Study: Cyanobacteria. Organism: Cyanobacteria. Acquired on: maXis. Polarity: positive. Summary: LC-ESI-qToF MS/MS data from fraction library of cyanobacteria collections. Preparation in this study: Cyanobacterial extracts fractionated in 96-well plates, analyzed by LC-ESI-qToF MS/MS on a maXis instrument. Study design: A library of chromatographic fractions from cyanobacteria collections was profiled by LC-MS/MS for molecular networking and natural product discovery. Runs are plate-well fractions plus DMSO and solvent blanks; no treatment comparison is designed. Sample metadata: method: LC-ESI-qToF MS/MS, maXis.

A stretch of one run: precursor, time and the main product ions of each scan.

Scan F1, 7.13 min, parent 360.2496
M/Z  rel_int %
231.1368  2.8
237.1508  0.9
272.1331  1.3
272.1745  2.9
296.2949  3.3
305.2291  1.1
330.1938  1.6
358.2080  0.9
358.2598  1.0
360.2516  100.0

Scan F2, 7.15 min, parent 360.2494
M/Z  rel_int %
205.1170  1.8
231.1361  10.3
232.1412  4.2
271.1721  1.2
272.1762  16.3
273.1764  4.9
289.1747  1.7
296.2928  2.2
304.1621  1.5
360.2512  100.0

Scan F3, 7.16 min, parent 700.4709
M/Z  rel_int %
272.1692  7.2
359.2194  15.2
360.2502  100.0
361.2528  45.3
362.2552  12.8
363.2139  10.4
363.2536  7.2
364.2219  6.8
696.3783  6.3
697.3762  8.2

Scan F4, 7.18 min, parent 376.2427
M/Z  rel_int %
105.0684  5.5
178.0801  9.7
183.0714  7.9
264.1776  5.6
332.8850  6.4
335.1621  5.6
355.2133  5.7
374.2705  12.5
374.3860  6.8
376.2465  100.0

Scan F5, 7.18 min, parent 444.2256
M/Z  rel_int %
177.1186  8.3
188.1070  8.7
251.1660  11.0
272.1815  12.9
287.1692  8.9
287.2333  10.0
401.2383  9.1
442.2917  12.5
442.3809  10.8
444.2282  100.0

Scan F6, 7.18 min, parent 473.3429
M/Z  rel_int %
145.0999  11.0
168.1032  10.6
217.0775  8.8
334.0699  9.5
345.2314  10.8
360.2500  15.3
361.1724  11.0
363.2138  9.9
447.2923  10.4
473.3437  100.0

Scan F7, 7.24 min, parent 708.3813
M/Z  rel_int %
120.0962  10.7
360.2487  14.7
371.2121  13.4
376.2464  32.5
377.2448  14.9
404.2983  10.5
482.2108  13.0
595.2998  15.7
596.3019  16.1
708.3828  100.0

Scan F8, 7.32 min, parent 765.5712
M/Z  rel_int %
213.1250  7.2
360.2507  13.3
361.2519  6.8
381.2010  7.4
382.2694  100.0
383.2740  36.6
384.2851  8.6
406.2915  74.7
407.2957  35.2
408.2983  14.9

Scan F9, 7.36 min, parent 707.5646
M/Z  rel_int %
348.2875  23.8
349.2899  6.7
382.2727  100.0
383.2755  21.7
384.2780  3.8

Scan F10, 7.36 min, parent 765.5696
M/Z  rel_int %
348.2849  7.0
360.2509  12.2
361.2533  5.6
382.2706  100.0
383.2722  23.3
406.2933  80.6
407.2948  29.7
408.3015  4.7
441.2385  4.9
444.2374  8.2

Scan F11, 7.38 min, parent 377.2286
M/Z  rel_int %
109.1049  8.2
163.1085  8.3
249.1453  8.2
279.1842  11.1
299.1987  13.2
316.1639  8.3
318.6631  8.3
335.1323  8.0
357.2034  11.6
377.2305  100.0

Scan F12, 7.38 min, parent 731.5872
M/Z  rel_int %
348.2863  66.0
349.2904  18.8
360.2510  14.2
361.2526  5.2
406.2913  100.0
407.2957  33.1
408.2981  7.8

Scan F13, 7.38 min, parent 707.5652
M/Z  rel_int %
348.2865  37.4
349.2892  10.3
382.2714  100.0
383.2742  27.8
384.2783  5.0

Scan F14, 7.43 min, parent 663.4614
M/Z  rel_int %
220.1428  8.1
232.1317  7.3
248.1647  7.9
255.1677  7.8
284.3318  8.9
348.2855  27.0
349.2933  10.1
406.2836  15.1
416.9315  7.9
663.4567  100.0

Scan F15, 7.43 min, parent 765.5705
M/Z  rel_int %
211.0298  5.0
310.1783  6.1
348.2822  5.7
360.2515  20.0
382.2700  90.1
383.2727  25.0
384.2768  6.7
406.2921  100.0
407.2925  30.0
408.2923  9.6

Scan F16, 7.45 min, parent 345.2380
M/Z  rel_int %
145.1068  2.8
190.0168  2.8
193.0799  2.8
227.1347  2.9
260.1682  3.1
283.2662  2.6
301.1704  2.6
303.2013  3.9
343.2230  5.1
345.2409  100.0

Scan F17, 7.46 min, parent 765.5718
M/Z  rel_int %
211.0349  4.7
348.2888  6.9
360.2496  10.2
382.2715  100.0
383.2708  49.2
384.2824  5.9
406.2914  88.9
407.2977  21.0
408.2954  7.5
422.2829  6.3

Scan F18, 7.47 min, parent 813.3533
M/Z  rel_int %
211.0340  65.5
212.0355  8.6
233.0185  9.3
281.1043  23.2
282.1232  7.3
406.2934  14.6
429.1637  100.0
430.1667  18.7
431.1706  8.1
432.1634  8.8

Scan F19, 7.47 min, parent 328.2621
M/Z  rel_int %
105.0715  3.2
184.1694  4.7
294.2809  100.0
295.2841  27.6
326.3051  9.6
328.2655  10.5

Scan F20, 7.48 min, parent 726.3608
M/Z  rel_int %
345.2430  4.8
348.2857  6.2
360.2516  17.7
406.2930  100.0
407.2980  27.2
547.2700  5.0
573.2461  3.7
579.2945  8.5
605.2746  4.8
726.3652  22.0

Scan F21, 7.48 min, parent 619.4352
M/Z  rel_int %
192.0421  7.6
195.1131  6.3
207.0988  6.1
253.0751  7.2
327.1799  6.3
348.2932  6.3
383.1678  6.1
406.2940  14.4
407.3000  10.0
619.4407  100.0

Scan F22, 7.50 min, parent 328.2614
M/Z  rel_int %
109.1011  5.2
184.1668  10.7
189.1644  8.5
201.0881  5.1
210.2297  4.9
294.2789  100.0
295.2822  36.3
296.2860  7.2
326.3044  12.7
328.2632  18.0

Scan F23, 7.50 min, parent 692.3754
M/Z  rel_int %
360.2544  10.4
544.2448  10.7
546.2560  12.1
547.2687  15.6
579.2999  25.9
580.2960  13.0
581.3035  9.3
590.2457  10.3
605.2772  21.3
692.3801  100.0

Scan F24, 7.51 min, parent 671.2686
M/Z  rel_int %
345.2352  9.1
348.2875  100.0
349.2895  23.5
350.3078  7.1
425.2164  6.0
440.2215  6.5
468.2642  13.7
540.2670  6.2
584.2596  8.0
671.2770  35.5

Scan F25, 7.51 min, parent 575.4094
M/Z  rel_int %
250.1643  6.0
323.1960  7.0
351.1779  5.7
377.2495  5.9
396.3621  6.4
407.2976  7.2
413.3776  9.6
414.3856  5.7
573.3304  5.7
575.4122  100.0

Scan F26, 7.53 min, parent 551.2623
M/Z  rel_int %
158.9671  8.6
174.1463  8.6
189.1297  9.7
250.1487  8.0
370.2008  9.1
461.2555  8.4
505.2652  9.7
522.2175  8.9
533.2562  12.4
551.2675  100.0

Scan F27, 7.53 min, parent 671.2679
M/Z  rel_int %
345.2415  21.5
348.2451  10.9
348.2863  100.0
349.2869  41.4
350.2961  17.6
406.2889  12.0
521.2255  10.5
584.2498  11.0
585.2678  11.6
671.2772  27.5

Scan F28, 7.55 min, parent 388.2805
M/Z  rel_int %
232.1650  5.5
233.1756  10.2
272.1597  4.9
279.1917  5.2
288.1907  7.6
309.2100  4.2
342.3054  4.8
368.2310  4.2
386.2745  4.1
388.2838  100.0

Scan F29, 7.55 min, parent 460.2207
M/Z  rel_int %
114.0178  6.2
155.0266  18.2
162.1040  6.1
187.0504  6.0
212.1096  6.2
222.0262  6.2
279.1933  10.9
414.2234  9.2
416.2228  8.4
460.2213  100.0

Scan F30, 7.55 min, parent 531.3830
M/Z  rel_int %
96.0944  5.6
174.0332  4.8
209.9844  6.4
324.8439  4.5
335.2609  5.1
389.3716  4.5
477.0565  5.3
487.6961  5.1
529.3393  8.7
531.3887  100.0

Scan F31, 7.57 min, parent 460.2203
M/Z  rel_int %
155.0266  8.0
157.0241  3.3
187.1500  1.1
221.1429  1.4
222.0329  1.1
279.1962  3.2
280.1952  1.3
414.2135  2.3
416.2147  2.3
460.2229  100.0

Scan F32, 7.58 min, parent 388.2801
M/Z  rel_int %
131.0829  8.5
143.0858  8.1
166.0887  10.8
233.1746  12.0
272.1757  8.6
288.1918  17.6
299.1933  13.6
318.1628  9.7
349.1808  8.6
388.2824  100.0

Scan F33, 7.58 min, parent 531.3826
M/Z  rel_int %
181.1595  8.4
212.2049  8.0
246.0850  9.9
335.6503  8.2
362.2093  9.9
432.2501  10.3
450.2222  8.9
493.2933  9.7
529.3391  48.8
531.3842  100.0

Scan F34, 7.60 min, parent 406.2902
M/Z  rel_int %
109.0677  6.3
189.0527  13.9
241.1188  27.5
259.1231  9.0
360.2444  15.8
361.2574  8.5
378.2210  9.1
379.2113  7.0
389.1956  6.1
406.2911  100.0

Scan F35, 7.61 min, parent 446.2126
M/Z  rel_int %
105.0712  9.4
109.9424  8.4
203.0342  7.6
233.1526  7.7
264.1558  25.0
426.3001  11.3
443.3367  12.8
444.2287  11.0
444.3146  11.2
446.2157  100.0

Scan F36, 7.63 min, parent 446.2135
M/Z  rel_int %
128.1194  8.7
142.1044  8.7
246.1495  12.2
264.1560  30.9
311.2605  10.2
348.2834  14.9
426.2999  21.6
443.3350  31.6
444.3145  55.2
446.2146  100.0

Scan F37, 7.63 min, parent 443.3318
M/Z  rel_int %
105.0684  14.3
106.0717  6.9
233.1315  7.1
242.8613  6.5
246.1524  14.8
247.1524  11.1
264.1609  25.9
345.2376  7.6
426.3014  14.8
443.3344  100.0

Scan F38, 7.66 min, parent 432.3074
M/Z  rel_int %
126.0978  10.5
199.0077  10.7
233.1772  10.2
307.1554  10.5
321.3022  12.2
326.1509  11.5
361.2378  12.9
383.2195  14.2
384.2243  19.4
432.3082  100.0

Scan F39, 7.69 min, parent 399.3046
M/Z  rel_int %
175.1472  6.2
216.0379  6.4
237.1357  6.4
263.0738  10.8
275.1985  6.6
313.1280  6.2
331.1445  6.6
333.2594  6.4
341.2199  6.4
399.3087  100.0

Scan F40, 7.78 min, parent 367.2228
M/Z  rel_int %
110.1031  9.2
128.0630  8.4
149.0923  8.0
190.1048  8.0
291.2339  10.3
293.2066  16.8
325.2118  13.0
332.3402  7.8
350.2191  10.1
367.2240  100.0

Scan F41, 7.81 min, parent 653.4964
M/Z  rel_int %
235.1311  9.3
337.2348  11.3
338.2456  100.0
339.2473  25.9

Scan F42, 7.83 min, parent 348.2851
M/Z  rel_int %
123.9301  6.0
141.0764  5.9
203.1419  6.3
215.1550  6.7
221.1172  9.4
261.1411  6.0
319.2394  7.8
326.1468  5.9
346.2366  12.1
348.2874  100.0

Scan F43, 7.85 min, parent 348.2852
M/Z  rel_int %
117.0706  9.5
120.0896  11.3
171.1152  11.1
202.1363  10.6
249.1420  14.1
305.2719  29.3
305.3406  9.3
340.7309  10.2
346.2390  13.9
348.2866  100.0

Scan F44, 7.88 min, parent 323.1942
M/Z  rel_int %
121.1011  7.5
149.0954  7.3
155.1060  7.4
163.1140  8.8
163.1445  7.3
219.1767  10.2
257.1845  6.7
275.2016  24.5
294.2775  6.7
323.1948  100.0

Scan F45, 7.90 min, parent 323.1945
M/Z  rel_int %
119.0858  14.1
147.1136  7.3
188.1098  7.3
219.1760  11.9
257.1885  9.9
275.1992  13.2
303.2343  10.1
321.1801  7.0
321.2341  6.9
323.1971  100.0

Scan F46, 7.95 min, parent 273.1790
M/Z  rel_int %
109.1049  10.7
159.0945  8.1
189.1700  7.7
208.1851  10.2
211.1980  9.2
212.2099  21.2
229.2164  10.2
230.2164  61.5
231.2190  14.3
273.1805  100.0

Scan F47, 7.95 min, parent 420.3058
M/Z  rel_int %
207.1039  8.8
208.1220  10.8
217.0771  10.0
244.0719  9.6
255.1366  10.2
353.3059  9.8
360.2585  9.0
371.6830  9.6
418.2527  10.2
420.3086  100.0

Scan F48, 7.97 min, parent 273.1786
M/Z  rel_int %
123.1152  5.5
149.1294  4.4
163.1449  3.9
207.1730  7.8
212.2101  4.2
229.2143  10.2
230.2188  38.5
231.2248  6.8
248.2296  7.6
273.1787  100.0

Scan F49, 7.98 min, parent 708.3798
M/Z  rel_int %
264.0940  10.5
371.2513  12.2
371.3068  8.7
380.8129  7.9
385.1636  13.7
385.2332  8.7
495.2547  9.0
496.2273  8.7
610.3039  9.8
708.3793  100.0

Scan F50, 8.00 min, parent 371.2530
M/Z  rel_int %
117.0748  4.8
203.0596  5.1
212.1984  4.8
273.1837  7.2
293.2085  13.0
333.9423  5.1
341.1568  6.6
368.2285  5.0
369.2392  9.5
371.2549  100.0

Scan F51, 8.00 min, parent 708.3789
M/Z  rel_int %
270.1665  12.3
343.2355  17.5
348.2887  11.9
371.2549  13.3
496.2383  15.5
636.3716  15.9
705.4008  12.7
705.4991  12.3
706.3810  12.5
708.3796  100.0

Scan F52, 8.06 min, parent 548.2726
M/Z  rel_int %
235.1324  6.5
345.1687  6.8
410.1582  7.7
435.2185  7.9
479.2759  6.8
515.3503  6.7
528.4908  7.2
545.3674  18.6
546.3662  6.9
548.2753  100.0

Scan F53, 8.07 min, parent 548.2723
M/Z  rel_int %
137.1025  2.4
269.1401  2.5
348.2032  2.4
462.2697  4.6
479.3360  2.6
533.2544  2.7
545.3655  7.0
546.3033  2.8
546.3610  3.9
548.2751  100.0

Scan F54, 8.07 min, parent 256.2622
M/Z  rel_int %
107.0854  4.8
163.1366  4.8
174.8451  5.5
202.8752  5.5
205.0896  5.1
206.0856  5.0
216.9189  6.0
233.0551  5.2
240.2285  5.0
256.2622  100.0

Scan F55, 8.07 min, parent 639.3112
M/Z  rel_int %
422.2432  44.9
433.2435  42.9
465.2297  49.7
466.2292  42.2
569.7204  46.9
579.2557  100.0
580.2520  49.7
581.2735  53.8
593.3058  42.9
621.2739  44.2

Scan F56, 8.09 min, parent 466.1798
M/Z  rel_int %
250.0084  7.5
264.0241  6.6
278.0422  4.9
348.1195  5.4
404.1800  14.8
405.1818  7.2
406.1773  11.9
448.1718  9.5
449.1693  7.1
466.1806  100.0

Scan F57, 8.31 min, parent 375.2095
M/Z  rel_int %
207.0760  3.1
213.1372  3.3
229.0835  3.1
249.1612  3.2
251.8483  3.8
263.1246  3.4
307.2246  100.0
308.2284  14.0
331.2210  3.4
373.2162  11.0

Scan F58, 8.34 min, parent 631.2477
M/Z  rel_int %
280.2103  5.6
307.2245  100.0
308.2303  14.3
345.2413  30.2
346.2430  6.1
347.2209  38.8
348.2234  13.9
362.9273  8.1
537.2188  5.4
631.2546  33.3

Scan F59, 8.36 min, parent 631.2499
M/Z  rel_int %
307.2220  49.8
308.2248  18.7
345.2365  44.6
347.2171  48.7
526.2088  15.4
537.2256  14.4
581.2053  26.3
628.4716  13.7
629.4039  22.3
631.2464  100.0

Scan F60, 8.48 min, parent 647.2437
M/Z  rel_int %
307.2249  31.0
361.2542  11.6
363.2494  15.4
521.2512  15.0
522.2643  12.8
543.2336  20.8
544.2430  11.9
571.2286  12.6
603.2524  22.1
647.2487  100.0
